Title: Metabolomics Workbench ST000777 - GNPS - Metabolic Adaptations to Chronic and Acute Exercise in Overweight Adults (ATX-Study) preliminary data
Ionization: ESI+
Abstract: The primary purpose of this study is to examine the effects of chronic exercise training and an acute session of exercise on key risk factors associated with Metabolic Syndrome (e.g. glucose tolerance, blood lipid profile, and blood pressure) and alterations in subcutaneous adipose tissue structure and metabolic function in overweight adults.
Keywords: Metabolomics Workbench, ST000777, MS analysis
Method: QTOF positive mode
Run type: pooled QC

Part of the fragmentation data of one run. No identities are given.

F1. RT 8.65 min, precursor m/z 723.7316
Minor (≤ 5 %): m/z 264.2690; 319.2303; 355.1978; 495.2719; 551.3268; 600.6012; 608.5727; 624.6334; 670.5568; 688.5771; 706.5218
Intermediate (5–30 %): m/z 88.1136; 369.3544; 370.3570; 618.6169; 636.6248; 663.4575
Dominant (> 30 %): m/z 723.7347

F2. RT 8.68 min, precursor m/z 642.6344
Minor (≤ 5 %): m/z 313.2713; 425.3496
Intermediate (5–30 %): m/z 341.3091; 607.5618; 624.6177
Dominant (> 30 %): m/z 642.6352

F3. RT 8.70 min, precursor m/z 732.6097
Minor (≤ 5 %): m/z 135.1193; 263.2288; 411.3517; 461.3615; 543.4257; 547.3286; 547.3550; 715.5131; 715.5836; 715.6113
Intermediate (5–30 %): m/z 184.0735; 433.3359; 435.3483; 437.3623; 573.4977; 599.5137; 697.5798
Dominant (> 30 %): m/z 732.6140

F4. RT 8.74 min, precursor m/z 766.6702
Minor (≤ 5 %): m/z 88.0763; 102.1290; 184.0730
Intermediate (5–30 %): m/z 88.1132
Dominant (> 30 %): m/z 766.6712

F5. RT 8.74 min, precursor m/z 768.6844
Minor (≤ 5 %): m/z 184.0723; 282.2770; 310.3059; 389.2837; 389.3047; 389.3279; 467.3728; 495.3948; 495.4197; 545.4387; 579.5261; 627.5009; 627.5333
Intermediate (5–30 %): m/z 88.1136
Dominant (> 30 %): m/z 768.6812

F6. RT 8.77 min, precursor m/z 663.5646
Minor (≤ 5 %): m/z 102.1257; 381.3522; 627.6282
Intermediate (5–30 %): m/z 262.2540; 263.2545; 367.3369; 369.3379; 369.3571; 383.1399; 439.2022; 576.4172; 576.4321; 644.6248; 645.5817
Dominant (> 30 %): m/z 495.2707; 551.3262; 607.3945; 645.6389

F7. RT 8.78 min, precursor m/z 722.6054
Minor (≤ 5 %): m/z 161.1333; 243.2124; 336.2231; 371.3657; 687.5735; 705.5905
Intermediate (5–30 %): m/z 319.2347; 337.2376; 370.3543; 453.2206; 607.5582; 669.5624; 687.6086; 705.4891; 705.5234; 705.5616
Dominant (> 30 %): m/z 369.3523; 722.5970

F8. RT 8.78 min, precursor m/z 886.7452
Minor (≤ 5 %): m/z 573.4923; 575.5089; 597.4836; 869.7188
Intermediate (5–30 %): m/z 569.4665; 571.4742; 595.4737
Dominant (> 30 %): m/z 851.7095; 886.7383

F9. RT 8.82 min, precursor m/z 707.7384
Intermediate (5–30 %): m/z 59.0675; 317.2184; 370.3524; 386.3489; 411.3499; 413.2642; 523.4883; 647.5098; 689.5415
Dominant (> 30 %): m/z 88.1128; 184.0735; 524.4808; 592.5599; 608.6349; 630.5298; 672.5951; 707.7401

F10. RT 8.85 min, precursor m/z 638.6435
Minor (≤ 5 %): m/z 270.2906; 284.2802; 284.2902
Intermediate (5–30 %): m/z 266.2874; 354.3750; 602.6266
Dominant (> 30 %): m/z 620.6298; 638.6417

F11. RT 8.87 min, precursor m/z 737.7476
Minor (≤ 5 %): m/z 264.2685; 579.5278; 614.6223; 702.5573; 702.5863
Intermediate (5–30 %): m/z 88.1133; 632.6352; 650.6458
Dominant (> 30 %): m/z 737.7501

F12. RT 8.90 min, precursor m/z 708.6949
Minor (≤ 5 %): m/z 263.2404; 519.4502; 521.4562; 549.4989; 632.6284; 673.5898; 691.5850
Intermediate (5–30 %): m/z 59.0633; 437.3624; 463.3759; 491.4069; 547.4741; 603.5364
Dominant (> 30 %): m/z 409.3320; 411.3468; 435.3498; 575.5020; 708.6988

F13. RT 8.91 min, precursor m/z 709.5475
Minor (≤ 5 %): m/z 59.0630; 243.2094; 323.2012; 341.2198; 409.3419; 410.3264; 411.3500; 435.3383; 435.3592; 436.3311; 436.3509; 551.3337; 576.5078; 604.5333; 632.6190; 632.6591
Intermediate (5–30 %): m/z 412.3544
Dominant (> 30 %): m/z 709.5510

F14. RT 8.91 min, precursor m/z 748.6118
Minor (≤ 5 %): m/z 184.0746; 185.1479; 308.2945; 432.3772
Intermediate (5–30 %): m/z 432.3492; 640.5744
Dominant (> 30 %): m/z 748.6142

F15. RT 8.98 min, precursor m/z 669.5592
Minor (≤ 5 %): m/z 147.1141; 149.1313; 161.1371; 175.1434; 189.1669; 259.2405; 261.2527; 261.2659; 273.2653; 287.2726; 367.3255
Intermediate (5–30 %): m/z 243.2155; 301.2152
Dominant (> 30 %): m/z 369.3535; 669.5616

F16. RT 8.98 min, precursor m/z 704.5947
Minor (≤ 5 %): m/z 111.1131; 161.1282; 165.1687; 175.1437; 184.0846; 185.0752; 187.1420; 203.1808; 287.2606; 367.3383
Intermediate (5–30 %): m/z 184.0676; 205.1987; 243.2105; 301.2153; 669.5598
Dominant (> 30 %): m/z 369.3502; 704.5846

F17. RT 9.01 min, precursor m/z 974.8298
Minor (≤ 5 %): m/z 88.1135; 604.5421; 606.5707; 655.4971; 889.6371; 889.7082; 892.6851; 914.6500; 916.7022
Dominant (> 30 %): m/z 974.8289

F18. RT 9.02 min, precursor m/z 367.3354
Minor (≤ 5 %): m/z 151.0881; 202.0479
Intermediate (5–30 %): m/z 109.0988; 133.0985; 159.1151; 173.1259; 263.0096; 279.0908; 280.0883; 280.1964
Dominant (> 30 %): m/z 88.1109; 89.1181; 280.1035; 367.3302

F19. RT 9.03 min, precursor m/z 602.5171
Intermediate (5–30 %): m/z 89.0599; 212.1187
Dominant (> 30 %): m/z 88.1126; 602.5199

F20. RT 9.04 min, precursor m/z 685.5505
Minor (≤ 5 %): m/z 183.1786; 299.1961; 411.3459; 412.3578; 496.4513; 524.4820
Intermediate (5–30 %): m/z 317.2061; 439.3755; 440.3837; 467.4122; 468.4112
Dominant (> 30 %): m/z 685.5530

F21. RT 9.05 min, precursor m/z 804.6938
Minor (≤ 5 %): m/z 88.1118; 301.1377; 493.4232; 547.4767
Intermediate (5–30 %): m/z 184.0751; 575.5180; 621.4926; 745.4944
Dominant (> 30 %): m/z 413.2669; 414.2690; 804.6860

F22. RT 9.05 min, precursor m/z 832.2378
Minor (≤ 5 %): m/z 88.1114; 124.9989; 147.0623; 184.0888; 221.0977; 266.9987; 326.9677; 341.0027; 429.0899; 600.5186
Intermediate (5–30 %): m/z 184.0710; 221.0838; 281.0509; 341.0254; 355.0736; 415.0383; 503.1059
Dominant (> 30 %): m/z 832.2419

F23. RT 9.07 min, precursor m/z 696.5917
Minor (≤ 5 %): m/z 147.1199; 161.1370; 179.1830; 215.1834; 243.2178; 273.2556; 275.2068; 467.4098; 661.5571; 661.6151
Intermediate (5–30 %): m/z 293.2092; 311.2217; 370.3610; 581.5419; 679.5633
Dominant (> 30 %): m/z 369.3534; 696.5900

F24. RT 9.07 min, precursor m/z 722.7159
Intermediate (5–30 %): m/z 59.0626; 369.3520; 423.3435; 437.3501; 437.3691; 439.3654; 449.3636; 451.3742; 463.3798; 465.3932; 547.4839; 561.4883; 575.5012; 589.5172; 603.5374; 607.5630
Dominant (> 30 %): m/z 425.3622; 722.7078

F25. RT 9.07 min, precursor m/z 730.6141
Minor (≤ 5 %): m/z 147.1138; 161.1317; 175.1492; 243.2069; 257.2253; 327.2257; 712.5832
Intermediate (5–30 %): m/z 184.0722; 695.5736
Dominant (> 30 %): m/z 369.3511; 730.6055

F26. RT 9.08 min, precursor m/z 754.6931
Minor (≤ 5 %): m/z 474.4668; 481.4032; 495.4376; 551.5208; 571.4775; 695.4574; 719.6066
Intermediate (5–30 %): m/z 523.4695
Dominant (> 30 %): m/z 88.1130; 754.6846

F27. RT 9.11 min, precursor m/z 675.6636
Minor (≤ 5 %): m/z 658.6404
Intermediate (5–30 %): m/z 360.3524; 675.6658
Dominant (> 30 %): m/z 640.6298

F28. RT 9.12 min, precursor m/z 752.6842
Minor (≤ 5 %): m/z 59.0633; 89.1146; 735.4937
Intermediate (5–30 %): m/z 88.1140; 361.2341; 361.2707; 611.5297
Dominant (> 30 %): m/z 752.6826

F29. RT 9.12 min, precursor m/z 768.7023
Minor (≤ 5 %): m/z 102.0953; 102.1366
Intermediate (5–30 %): m/z 88.1145; 102.1267; 103.1282; 361.2749; 579.5399; 686.5928; 686.6631; 709.5297; 750.5499
Dominant (> 30 %): m/z 184.0715; 310.3154; 627.5351; 768.6915

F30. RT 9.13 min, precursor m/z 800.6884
Minor (≤ 5 %): m/z 262.1612
Intermediate (5–30 %): m/z 88.1142; 149.0216; 185.0769; 391.3141; 575.4906; 699.4804; 740.6165; 783.6448
Dominant (> 30 %): m/z 184.0753; 391.2817; 392.2885; 393.2921; 715.5699; 800.6904

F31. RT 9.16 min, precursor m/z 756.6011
Minor (≤ 5 %): m/z 397.2943; 416.2951
Intermediate (5–30 %): m/z 184.0761; 337.2415
Dominant (> 30 %): m/z 696.5887; 756.6013

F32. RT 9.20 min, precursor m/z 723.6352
Minor (≤ 5 %): m/z 333.1961; 369.3477; 369.3613; 370.3594; 370.3757; 371.3651; 607.3687; 607.3884; 663.4383
Intermediate (5–30 %): m/z 59.0627; 495.2599; 663.4496; 663.4740
Dominant (> 30 %): m/z 723.6371

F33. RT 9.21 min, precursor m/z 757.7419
Minor (≤ 5 %): m/z 55.0576; 83.0877; 184.0720; 185.0770; 397.2861; 398.2990; 416.3220; 417.3159; 637.5303; 696.5844; 755.1992; 755.2945
Intermediate (5–30 %): m/z 100.1129; 337.2406; 338.2446
Dominant (> 30 %): m/z 697.5889; 757.7414

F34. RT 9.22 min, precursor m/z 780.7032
Intermediate (5–30 %): m/z 88.1141; 102.1291; 146.9795; 507.3907; 551.5049; 577.5602; 640.6238; 640.6354; 698.5992; 733.5850; 745.6056; 762.6556
Dominant (> 30 %): m/z 184.0730; 523.4716; 549.4907; 577.5180; 597.4861; 721.4754

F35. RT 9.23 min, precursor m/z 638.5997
Dominant (> 30 %): m/z 269.2986

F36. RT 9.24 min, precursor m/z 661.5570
Minor (≤ 5 %): m/z 147.1147
Intermediate (5–30 %): m/z 161.1323; 179.1818; 257.2097; 271.1065; 275.2144; 292.3004; 642.6409; 643.6453; 661.5497
Dominant (> 30 %): m/z 293.2129; 369.3535

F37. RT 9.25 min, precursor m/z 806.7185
Intermediate (5–30 %): m/z 343.2622; 453.3611; 495.4423; 521.4514; 547.4735; 549.4881; 577.5131; 579.5208; 603.5415; 623.5002; 702.6033; 747.4800; 771.6646; 789.6541; 804.1195
Dominant (> 30 %): m/z 88.1138; 184.0740; 575.4991

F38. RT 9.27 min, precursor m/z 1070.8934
Minor (≤ 5 %): m/z 414.2586
Intermediate (5–30 %): m/z 369.3591; 663.4661; 887.7056
Dominant (> 30 %): m/z 413.2625; 680.6137

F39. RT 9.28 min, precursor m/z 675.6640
Minor (≤ 5 %): m/z 658.6387
Intermediate (5–30 %): m/z 360.3523; 675.6650
Dominant (> 30 %): m/z 640.6287

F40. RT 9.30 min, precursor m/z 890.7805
Minor (≤ 5 %): m/z 243.2099; 575.5040; 576.5046; 591.4887; 592.5000; 593.5048; 601.5172; 603.5301; 616.5045; 873.7413
Intermediate (5–30 %): m/z 261.2216; 573.4889; 599.5034; 617.5076; 837.7310
Dominant (> 30 %): m/z 577.5182; 855.7431; 890.7770

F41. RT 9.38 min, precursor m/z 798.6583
Minor (≤ 5 %): m/z 113.1338; 167.0345; 279.1631; 499.3657; 518.4756; 527.4059; 738.4362; 738.5513; 739.4697
Intermediate (5–30 %): m/z 149.0236; 184.0707; 391.2860; 501.4033; 525.3936; 713.5764; 780.5619
Dominant (> 30 %): m/z 575.5056; 798.6508

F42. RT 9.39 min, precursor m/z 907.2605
Minor (≤ 5 %): m/z 207.0292; 221.0869; 282.0545; 342.0315; 355.0780; 415.0523; 578.5148; 579.5388; 603.5275; 605.4725; 624.4989
Intermediate (5–30 %): m/z 184.0749; 341.0223; 356.0773; 429.0871; 430.0954; 871.7699
Dominant (> 30 %): m/z 907.2607

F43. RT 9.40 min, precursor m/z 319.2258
Intermediate (5–30 %): m/z 79.0580; 95.0863; 133.1094; 161.0892
Dominant (> 30 %): m/z 121.1035; 319.2300

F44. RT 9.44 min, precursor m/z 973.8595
Minor (≤ 5 %): m/z 102.1345; 383.2440; 384.2486; 467.3790; 468.3834; 872.7250; 872.7571; 878.5856; 891.7045; 913.6353
Intermediate (5–30 %): m/z 102.1276; 809.6247; 938.7047
Dominant (> 30 %): m/z 973.8463

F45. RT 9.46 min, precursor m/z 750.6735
Minor (≤ 5 %): m/z 451.3824; 453.3907; 477.3954; 479.4083; 493.4268; 521.4701; 549.4866; 577.5251
Intermediate (5–30 %): m/z 88.1132
Dominant (> 30 %): m/z 750.6750

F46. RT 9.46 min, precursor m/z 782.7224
Minor (≤ 5 %): m/z 747.6103
Intermediate (5–30 %): m/z 88.1127; 523.4686; 551.5052; 599.5009; 723.4911
Dominant (> 30 %): m/z 184.0732; 782.7152

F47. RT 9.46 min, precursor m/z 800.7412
Intermediate (5–30 %): m/z 264.2711; 285.2448; 391.2947; 392.2872; 393.2828; 479.4262; 501.3909; 513.4033; 518.4771; 545.4598; 599.4999; 741.4379; 782.7338
Dominant (> 30 %): m/z 184.0731; 520.5066; 527.4040; 577.5219; 718.6075

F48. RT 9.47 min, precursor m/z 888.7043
Minor (≤ 5 %): m/z 551.4857; 551.5122; 743.6288
Intermediate (5–30 %): m/z 277.2184; 543.4378; 557.4547; 569.4603; 577.5208; 591.4926; 597.4966; 603.5554; 621.5038; 853.7320; 888.6915
Dominant (> 30 %): m/z 575.4965; 589.4832; 615.4993; 871.7391

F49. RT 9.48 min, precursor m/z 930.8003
Intermediate (5–30 %): m/z 59.0626; 594.2666; 603.5253; 629.4691; 631.5193; 639.5018; 718.5504; 725.6827; 759.6207; 819.5040; 833.5558; 913.7036
Dominant (> 30 %): m/z 577.5166; 631.4856; 845.6552; 853.7245; 870.6172; 895.7663

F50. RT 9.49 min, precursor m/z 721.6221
Minor (≤ 5 %): m/z 184.0683; 451.2066; 465.3908; 580.5342
Intermediate (5–30 %): m/z 59.0638; 451.2297; 661.5648
Dominant (> 30 %): m/z 721.6238

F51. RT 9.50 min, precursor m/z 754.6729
Minor (≤ 5 %): m/z 88.1167; 521.4473
Intermediate (5–30 %): m/z 363.2928
Dominant (> 30 %): m/z 754.6771

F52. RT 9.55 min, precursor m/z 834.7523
Minor (≤ 5 %): m/z 184.0737; 521.4623; 523.4662; 537.4490; 547.4700; 549.4904; 561.3483; 561.4570; 575.5427; 577.5200; 651.5347; 774.5753; 775.5280; 817.7005
Intermediate (5–30 %): m/z 88.1134; 575.5043; 603.5352
Dominant (> 30 %): m/z 834.7432

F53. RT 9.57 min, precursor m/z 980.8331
Minor (≤ 5 %): m/z 347.2639
Intermediate (5–30 %): m/z 291.2317; 655.4932; 980.8211
Dominant (> 30 %): m/z 963.7282

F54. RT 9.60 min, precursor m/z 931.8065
Minor (≤ 5 %): m/z 59.0630; 88.1155; 309.2125; 545.5203; 595.2780; 603.5184; 605.5562; 621.4838; 640.5045; 795.6357; 845.6849; 872.6225; 873.6735; 887.6210; 896.8054
Intermediate (5–30 %): m/z 846.6689; 871.6348
Dominant (> 30 %): m/z 931.7968

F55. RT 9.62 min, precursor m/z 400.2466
Intermediate (5–30 %): m/z 88.1157; 165.0936
Dominant (> 30 %): m/z 271.1592; 327.2218; 383.2786; 400.2443

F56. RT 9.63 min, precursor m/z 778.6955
Minor (≤ 5 %): m/z 507.4471; 535.4730; 547.4786; 575.4914; 589.5197; 743.6528; 760.6470; 761.6411
Intermediate (5–30 %): m/z 221.0458; 473.3233; 479.4074; 481.4269; 505.4253; 519.4401; 561.4841; 725.6111; 743.6190
Dominant (> 30 %): m/z 778.6871

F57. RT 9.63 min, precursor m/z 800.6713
Minor (≤ 5 %): m/z 167.0362; 369.3453; 392.2932; 481.4579; 499.8134; 501.3943; 520.5068; 573.4925
Intermediate (5–30 %): m/z 184.0722; 527.4060; 529.4227; 577.5191
Dominant (> 30 %): m/z 800.6791

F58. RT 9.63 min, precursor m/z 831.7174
Minor (≤ 5 %): m/z 184.0742; 185.0742; 574.4824; 625.5252; 772.5105
Intermediate (5–30 %): m/z 59.0628
Dominant (> 30 %): m/z 831.7147

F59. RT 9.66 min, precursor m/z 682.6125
Minor (≤ 5 %): m/z 243.2115; 497.2905; 609.3819; 647.6253; 664.4559; 665.4391; 665.5706
Intermediate (5–30 %): m/z 297.2403; 553.3185; 665.4647; 682.6196
Dominant (> 30 %): m/z 369.3529

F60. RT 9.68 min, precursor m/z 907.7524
Minor (≤ 5 %): m/z 184.0754; 573.4688; 605.5198; 623.5093; 806.5833; 847.6456
Intermediate (5–30 %): m/z 59.0640; 822.6314; 822.6616; 822.6931
Dominant (> 30 %): m/z 907.7571

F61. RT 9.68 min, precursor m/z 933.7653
Minor (≤ 5 %): m/z 59.0619; 59.0714; 605.5414; 856.7693; 873.6161; 897.6393
Intermediate (5–30 %): m/z 848.6807
Dominant (> 30 %): m/z 933.7778

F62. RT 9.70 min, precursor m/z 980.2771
Minor (≤ 5 %): m/z 266.9914; 281.0490; 295.1033; 326.9722; 415.0357; 429.0858; 474.9961; 503.1109; 822.6646; 898.6984; 944.7814; 963.2742
Intermediate (5–30 %): m/z 221.0799; 341.0175; 355.0697; 355.0847; 963.7266
Dominant (> 30 %): m/z 980.2816

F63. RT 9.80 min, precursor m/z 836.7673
Minor (≤ 5 %): m/z 184.0736; 521.4648; 523.4722; 551.5073; 563.4674; 575.5114; 579.5323; 594.4703; 605.5406; 605.5665; 653.5962; 716.4602; 777.6015; 819.7064
Intermediate (5–30 %): m/z 88.1138; 549.4875; 577.5166
Dominant (> 30 %): m/z 836.7643

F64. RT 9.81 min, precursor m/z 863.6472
Minor (≤ 5 %): m/z 89.1166; 197.0859; 473.3340; 564.4686; 575.4966; 575.5098; 578.5262; 589.4855; 603.5275; 603.5443; 797.6637; 846.7355; 847.6989
Intermediate (5–30 %): m/z 88.1143; 550.5023; 576.5035; 604.5380
Dominant (> 30 %): m/z 863.6546

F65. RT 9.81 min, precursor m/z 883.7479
Minor (≤ 5 %): m/z 59.0629; 184.0720; 584.4744; 586.4791; 588.4941; 597.4983; 599.5075; 600.4905; 600.5216; 603.4825; 782.5515; 798.6127; 823.6511; 823.7130; 866.7059; 866.7325
Intermediate (5–30 %): m/z 798.6602
Dominant (> 30 %): m/z 883.7454

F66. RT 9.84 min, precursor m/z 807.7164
Minor (≤ 5 %): m/z 59.0645; 185.0721; 495.4392; 510.4702; 519.4378; 533.4590; 534.4652; 547.4697; 576.5169; 581.5094; 748.4648
Intermediate (5–30 %): m/z 184.0742; 509.4655; 536.4774; 548.4708; 575.5074; 590.5175
Dominant (> 30 %): m/z 807.7131

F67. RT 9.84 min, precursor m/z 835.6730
Minor (≤ 5 %): m/z 59.0630; 184.0748; 557.4651; 581.4601; 652.5693; 715.4517; 776.5996
Dominant (> 30 %): m/z 835.6727

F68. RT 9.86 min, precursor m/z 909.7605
Minor (≤ 5 %): m/z 59.0633; 595.4754; 604.5021; 824.6358; 906.8563
Intermediate (5–30 %): m/z 899.7207
Dominant (> 30 %): m/z 824.6799; 909.7610

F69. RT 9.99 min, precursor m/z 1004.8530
Minor (≤ 5 %): m/z 60.0896; 100.1140; 621.4877; 919.7111
Intermediate (5–30 %): m/z 102.1281
Dominant (> 30 %): m/z 1004.8597

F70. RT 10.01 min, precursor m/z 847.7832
Minor (≤ 5 %): m/z 263.2369; 578.5279; 760.5881
Intermediate (5–30 %): m/z 551.4962; 552.4990; 577.5151; 601.5167; 604.5288
Dominant (> 30 %): m/z 547.4700; 548.4742; 549.4835; 550.4899; 573.4872; 574.4919; 575.4999; 576.5054; 602.5200; 830.7260

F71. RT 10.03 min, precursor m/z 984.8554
Minor (≤ 5 %): m/z 88.1105; 102.1234; 132.0720
Intermediate (5–30 %): m/z 899.7056; 901.7188; 926.7216; 984.8448
Dominant (> 30 %): m/z 902.7347

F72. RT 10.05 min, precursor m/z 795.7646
Minor (≤ 5 %): m/z 551.5035; 552.5065; 778.6954
Intermediate (5–30 %): m/z 523.4709; 524.4760; 549.4878; 577.5194
Dominant (> 30 %): m/z 495.4411; 496.4449; 521.4565; 522.4601; 550.4914; 578.5225

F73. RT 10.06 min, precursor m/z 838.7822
Minor (≤ 5 %): m/z 184.0730; 538.4907; 579.5442; 694.5814; 761.4930; 761.5213; 773.5414; 778.6891; 779.5938; 791.5658; 821.7452
Intermediate (5–30 %): m/z 551.5011
Dominant (> 30 %): m/z 88.1139; 838.7790

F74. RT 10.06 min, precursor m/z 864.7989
Minor (≤ 5 %): m/z 549.4919; 551.5057; 562.4839; 575.5081; 584.4741; 605.5493; 622.4882; 847.7609; 861.9714; 862.0292
Intermediate (5–30 %): m/z 577.5207
Dominant (> 30 %): m/z 88.1139; 864.7958
